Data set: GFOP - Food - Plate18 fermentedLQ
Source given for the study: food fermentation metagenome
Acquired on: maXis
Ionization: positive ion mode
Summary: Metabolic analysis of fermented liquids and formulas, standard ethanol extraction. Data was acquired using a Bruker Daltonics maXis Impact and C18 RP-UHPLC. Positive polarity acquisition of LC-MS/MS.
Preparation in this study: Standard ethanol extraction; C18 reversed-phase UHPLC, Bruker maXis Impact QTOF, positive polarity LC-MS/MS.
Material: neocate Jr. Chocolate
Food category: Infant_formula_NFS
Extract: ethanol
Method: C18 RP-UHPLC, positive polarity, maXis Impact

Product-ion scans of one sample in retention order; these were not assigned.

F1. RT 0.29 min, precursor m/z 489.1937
strong (>30%): 130.049 147.076
medium (5-30%): 130.085 145.048 147.112 148.078
weak (<5%): 84.044 85.029 101.071 127.038 131.052

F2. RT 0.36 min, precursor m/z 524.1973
strong (>30%): 136.075 165.053 182.080
medium (5-30%): 123.044 137.077 147.044 166.057 183.082
weak (<5%): 119.049

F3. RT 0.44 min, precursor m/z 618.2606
strong (>30%): 258.134 276.143 477.987 540.004 558.018
medium (5-30%): 210.112 230.136 248.148 277.147 331.952 351.957 393.969 413.977 415.973 438.195 455.988 475.992 600.248

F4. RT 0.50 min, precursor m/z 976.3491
strong (>30%): 310.127 472.180
medium (5-30%): 292.119 311.129 328.137 454.168 473.184 634.241 635.235 958.337 976.350
weak (<5%): 145.046 163.062 166.088 244.093 474.187 796.292 959.341

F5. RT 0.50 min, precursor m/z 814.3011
strong (>30%): 310.128 472.183
medium (5-30%): 145.047 292.116 311.130 473.185 634.240 796.286
weak (<5%): 127.039 166.084 178.083 244.096 264.124 274.106 293.122 312.133 454.174 635.239

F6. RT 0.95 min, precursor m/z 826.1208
strong (>30%): 622.029
medium (5-30%): 188.070 205.096 623.032
weak (<5%): 189.074

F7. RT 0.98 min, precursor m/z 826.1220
strong (>30%): 622.029
medium (5-30%): 188.070 205.096 623.032
weak (<5%): 189.073 206.099

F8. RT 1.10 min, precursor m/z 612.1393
strong (>30%): 204.036 222.046 421.077
medium (5-30%): 142.017 160.028 186.025 248.025 266.036 333.061 333.097 377.086 379.067 422.080 423.074
weak (<5%): 223.048 230.016 351.073 439.085

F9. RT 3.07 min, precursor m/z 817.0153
strong (>30%): 419.004 421.000
medium (5-30%): 221.017 238.985 240.980 420.004 422.005 422.995
weak (<5%): 163.014 223.012 418.926 420.944 424.002

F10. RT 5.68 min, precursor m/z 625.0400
strong (>30%): 622.028
medium (5-30%): 540.005 623.031
weak (<5%): 455.985 475.992 477.988 558.017

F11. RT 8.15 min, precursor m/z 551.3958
strong (>30%): 197.119 337.204 374.257 374.758
medium (5-30%): 131.001 149.010 167.021 206.123 243.141 263.236 319.193 337.273 338.208 355.213 375.262
weak (<5%): 95.086 123.116 393.233

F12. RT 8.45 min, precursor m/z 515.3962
strong (>30%): 231.142 331.216 350.257 350.759 387.239
medium (5-30%): 112.028 121.032 131.001 149.011 212.136 223.047 295.191 313.205 313.268 332.219 351.262 388.245 405.252

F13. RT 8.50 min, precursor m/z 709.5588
strong (>30%): 353.266 379.282
medium (5-30%): 354.269 380.285
weak (<5%): 184.071 231.141 363.267 363.768

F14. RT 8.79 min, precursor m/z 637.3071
strong (>30%): 337.023 393.086 525.180 581.245 582.251 637.305
medium (5-30%): 147.117 239.049 394.087 469.117 526.184 577.290 583.258
weak (<5%): 338.017 470.116

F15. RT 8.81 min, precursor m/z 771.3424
strong (>30%): 771.341
medium (5-30%): 151.000 184.074 257.027 341.303 347.292 395.278 396.280 437.288 459.273 477.283 478.285 519.292 537.304 538.303 579.313 683.325 729.324

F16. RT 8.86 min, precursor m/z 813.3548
strong (>30%): 151.000 184.072 437.289 459.272 477.282 519.293 579.313 580.319 813.354
medium (5-30%): 257.026 341.305 347.291 383.316 384.321 438.292 460.275 478.287 520.298

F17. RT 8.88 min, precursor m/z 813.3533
strong (>30%): 150.999 184.073 257.025 459.272 477.281 519.291 579.313 813.354
medium (5-30%): 185.078 341.306 347.294 383.314 437.291 438.290 460.274 478.283 520.298 580.318

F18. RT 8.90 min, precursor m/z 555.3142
strong (>30%): 341.306 555.315
medium (5-30%): 215.014 301.211 342.309 383.315 437.286
weak (<5%): 171.024 189.037 214.051 231.048 267.262 341.258 381.291 451.293 467.304 513.303 514.311

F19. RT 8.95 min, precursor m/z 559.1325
strong (>30%): 559.131
medium (5-30%): 223.062 224.066 225.057 227.041 301.061 355.070 357.067
weak (<5%): 226.060 285.005 286.008 287.006 299.068 300.064 356.074 358.064 437.296 556.320

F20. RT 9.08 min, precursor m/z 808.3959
strong (>30%): 150.999 184.073 257.027 341.306 383.316 437.290 459.272 477.283 515.322 519.291 579.313
medium (5-30%): 213.039 267.268 469.318 557.334 725.340 753.329 771.342

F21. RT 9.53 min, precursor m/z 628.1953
strong (>30%): 223.063 285.010 299.062 355.069 356.070 359.029
medium (5-30%): 149.044 167.055 225.044 271.042 281.053 300.058 341.018 357.066 360.027 371.098 372.107 429.089

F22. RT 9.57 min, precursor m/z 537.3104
strong (>30%): 535.364 537.311
medium (5-30%): 127.112 181.083 209.117 327.253 391.245
weak (<5%): 355.280 392.250

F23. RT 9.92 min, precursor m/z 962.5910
strong (>30%): 962.593
medium (5-30%): 681.344 683.373 736.537
weak (<5%): 499.304 683.310

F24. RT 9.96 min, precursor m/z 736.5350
strong (>30%): 736.534
medium (5-30%): 184.073
weak (<5%): 185.075 717.457 734.571

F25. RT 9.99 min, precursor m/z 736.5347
strong (>30%): 184.072 736.533
weak (<5%): 86.097 185.079 734.572

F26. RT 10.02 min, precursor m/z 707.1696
strong (>30%): 707.169
medium (5-30%): 355.068 357.069
weak (<5%): 184.073 223.062 225.044 225.059 285.009 287.005 299.063 300.066 301.060 356.074 358.073 359.024 360.030 361.026 373.101

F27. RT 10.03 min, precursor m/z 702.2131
strong (>30%): 223.063 285.008 299.060 355.070 356.070 359.028 371.100 429.088
medium (5-30%): 224.063 225.041 281.050 297.083 300.063 341.018 357.065 360.031 361.025 372.104

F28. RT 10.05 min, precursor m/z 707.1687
strong (>30%): 707.168
medium (5-30%): 184.072 223.065 355.066 357.068 361.024
weak (<5%): 284.809 285.010 286.009 287.007 299.057 300.063 301.056 356.072 359.032 360.028 373.090 431.085

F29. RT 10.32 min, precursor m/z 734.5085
strong (>30%): 327.252
medium (5-30%): 127.111 184.073 328.257
weak (<5%): 109.101 128.116 329.259 545.297 597.488

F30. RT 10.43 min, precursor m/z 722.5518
strong (>30%): 722.553
medium (5-30%): 184.072
weak (<5%): 578.534 601.519 719.494 719.998 720.548

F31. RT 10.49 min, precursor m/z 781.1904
strong (>30%): 184.072 781.188
medium (5-30%): 300.061 355.069 356.071 357.064 359.026 371.101
weak (<5%): 223.062 225.061 285.011 286.006 358.074 361.028 372.103 373.095 429.085 431.089

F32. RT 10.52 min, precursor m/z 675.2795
strong (>30%): 507.366
medium (5-30%): 184.072 327.253 341.267 342.271 363.248 508.372 509.370
weak (<5%): 349.234 355.287

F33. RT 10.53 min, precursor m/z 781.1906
strong (>30%): 184.072 781.192
medium (5-30%): 146.980 224.060 299.062 355.066 356.066 431.092 507.364 724.494

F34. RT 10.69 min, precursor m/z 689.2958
strong (>30%): 521.382 522.387
medium (5-30%): 195.086 327.250 355.284 377.266 523.385
weak (<5%): 127.112 349.232 356.287 378.268

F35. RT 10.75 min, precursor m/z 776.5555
strong (>30%): 327.253 355.284
medium (5-30%): 127.110 155.141 328.256 356.288
weak (<5%): 329.260 357.290

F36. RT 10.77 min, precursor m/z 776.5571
strong (>30%): 327.253 355.284
medium (5-30%): 127.111 155.142 328.255 356.288
weak (<5%): 128.112 357.286

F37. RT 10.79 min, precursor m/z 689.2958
strong (>30%): 521.382
medium (5-30%): 327.252 355.283 377.267 522.385 523.391
weak (<5%): 127.109 155.145 195.086 349.238 356.288 378.269

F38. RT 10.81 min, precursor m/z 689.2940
strong (>30%): 521.383 522.387
medium (5-30%): 127.112 327.249 355.282 377.263
weak (<5%): 190.898 195.089 328.253 349.235 356.285 378.276 465.395 523.390 686.430

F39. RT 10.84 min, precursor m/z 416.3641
strong (>30%): 151.075
medium (5-30%): 150.066 152.081 177.091 191.106 416.366
weak (<5%): 122.073 123.080 153.086 164.082 165.086 192.104 206.129

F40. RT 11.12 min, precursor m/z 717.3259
strong (>30%): 549.413
medium (5-30%): 195.087 355.285 377.269 383.318 405.295 550.419 551.423
weak (<5%): 127.110 155.141 356.292 378.273 406.302 573.486

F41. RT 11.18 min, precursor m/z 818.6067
strong (>30%): 355.283 356.290 383.316
medium (5-30%): 127.112 155.142 156.145 357.287 384.320
weak (<5%): 385.327 601.362

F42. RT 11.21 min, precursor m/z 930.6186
strong (>30%): 930.619
weak (<5%): 533.331 707.459 765.475 823.528

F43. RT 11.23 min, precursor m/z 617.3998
strong (>30%): 540.008 549.413 550.416
medium (5-30%): 90.976 355.283 377.269 383.317 393.969 405.296 413.974 415.967 455.983 475.995 477.989 551.424 558.015
weak (<5%): 155.139 289.948

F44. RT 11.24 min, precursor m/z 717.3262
strong (>30%): 549.413 550.416
medium (5-30%): 355.284 377.267 383.313 551.419
weak (<5%): 195.088 356.287 384.321 405.301 573.489

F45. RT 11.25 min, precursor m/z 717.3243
strong (>30%): 549.413
medium (5-30%): 355.285 377.262 383.318 550.418 551.419 573.483
weak (<5%): 155.139 405.296 574.485

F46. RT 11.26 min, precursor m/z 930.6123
strong (>30%): 930.622
medium (5-30%): 164.005 719.466 762.503 763.515 928.622 928.676

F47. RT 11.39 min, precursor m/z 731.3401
strong (>30%): 563.428 564.431
medium (5-30%): 369.299 391.279 565.435
weak (<5%): 155.141 195.089 355.284 370.303 377.273 383.315 392.289 397.334 405.301 419.307

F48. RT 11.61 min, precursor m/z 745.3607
strong (>30%): 577.444 578.446
medium (5-30%): 383.315 405.296
weak (<5%): 155.146 195.089 384.318 406.300 578.381 579.451

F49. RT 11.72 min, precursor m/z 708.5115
strong (>30%): 495.265 551.328 552.332 607.393 608.397 663.452 664.459
medium (5-30%): 439.202 496.268 553.338 577.446 609.399 665.461
weak (<5%): 383.317 405.293 497.270 551.232 578.451

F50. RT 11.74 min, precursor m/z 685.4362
strong (>30%): 685.437

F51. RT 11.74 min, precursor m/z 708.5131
strong (>30%): 495.266 551.330 552.332 607.392 608.396 663.455 664.458
medium (5-30%): 439.203 496.270 553.335 609.398 665.462
weak (<5%): 440.201 497.276 708.512

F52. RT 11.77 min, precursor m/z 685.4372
strong (>30%): 685.437

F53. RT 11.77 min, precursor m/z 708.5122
strong (>30%): 495.266 551.329 552.333 607.392 608.395 663.455 664.458
medium (5-30%): 439.203 496.269 553.334 609.399 665.461
weak (<5%): 440.207 497.273 708.516

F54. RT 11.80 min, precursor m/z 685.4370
strong (>30%): 685.437

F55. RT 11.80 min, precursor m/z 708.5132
strong (>30%): 495.267 551.328 552.333 607.392 608.395 663.455 664.458
medium (5-30%): 439.204 496.270 553.336 609.398 665.461
weak (<5%): 440.209 497.274

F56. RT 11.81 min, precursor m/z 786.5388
strong (>30%): 124.087
medium (5-30%): 123.092 125.082 128.106 184.074 495.264 551.332 552.338 607.396 608.397 663.457 784.490
weak (<5%): 122.097 126.077 127.084

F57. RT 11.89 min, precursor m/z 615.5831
strong (>30%): 615.582
weak (<5%): 615.435

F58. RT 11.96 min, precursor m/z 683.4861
strong (>30%): 615.497 616.501
medium (5-30%): 617.500

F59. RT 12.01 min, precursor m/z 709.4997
strong (>30%): 641.513 642.516
medium (5-30%): 90.977 551.319 607.392 643.518 705.797 706.128
weak (<5%): 495.258 641.381 644.514 663.460 706.465 706.798 709.500

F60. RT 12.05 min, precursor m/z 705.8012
strong (>30%): 641.511 642.517 705.801
medium (5-30%): 607.384 703.482

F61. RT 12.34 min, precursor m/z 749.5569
strong (>30%): 749.554
medium (5-30%): 355.281 577.410 605.439
weak (<5%): 127.113 155.141 327.250 578.411 606.439

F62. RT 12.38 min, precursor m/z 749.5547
strong (>30%): 749.556
medium (5-30%): 355.284 577.416 578.414 605.438 606.444
weak (<5%): 127.113 155.141 327.249 607.459

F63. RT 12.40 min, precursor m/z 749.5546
strong (>30%): 749.555
medium (5-30%): 355.284 577.410 578.409 605.442 606.443
weak (<5%): 127.111 155.140 327.252 356.290 383.318 384.319 411.308 433.302 579.418 607.451

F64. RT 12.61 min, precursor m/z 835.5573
strong (>30%): 257.027 579.536 835.554
medium (5-30%): 258.030 580.535 601.518 602.518
weak (<5%): 95.083 239.234 267.268 597.323 833.612

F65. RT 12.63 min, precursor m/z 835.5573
strong (>30%): 257.026 579.537 601.518 835.555
medium (5-30%): 258.025 580.540 581.548 602.520
weak (<5%): 95.084 109.101 137.134 151.000 215.013 239.238 437.291 449.255 477.281 603.532

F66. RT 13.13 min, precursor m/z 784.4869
strong (>30%): 184.073 784.487
medium (5-30%): 146.980 167.982 216.920 325.211 439.220 504.245 603.531 782.572
weak (<5%): 124.087 158.965 185.993 226.953 577.518 599.503 723.495

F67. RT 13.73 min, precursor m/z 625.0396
strong (>30%): 622.029
medium (5-30%): 540.007 623.032
weak (<5%): 393.970 475.993 477.989 558.016
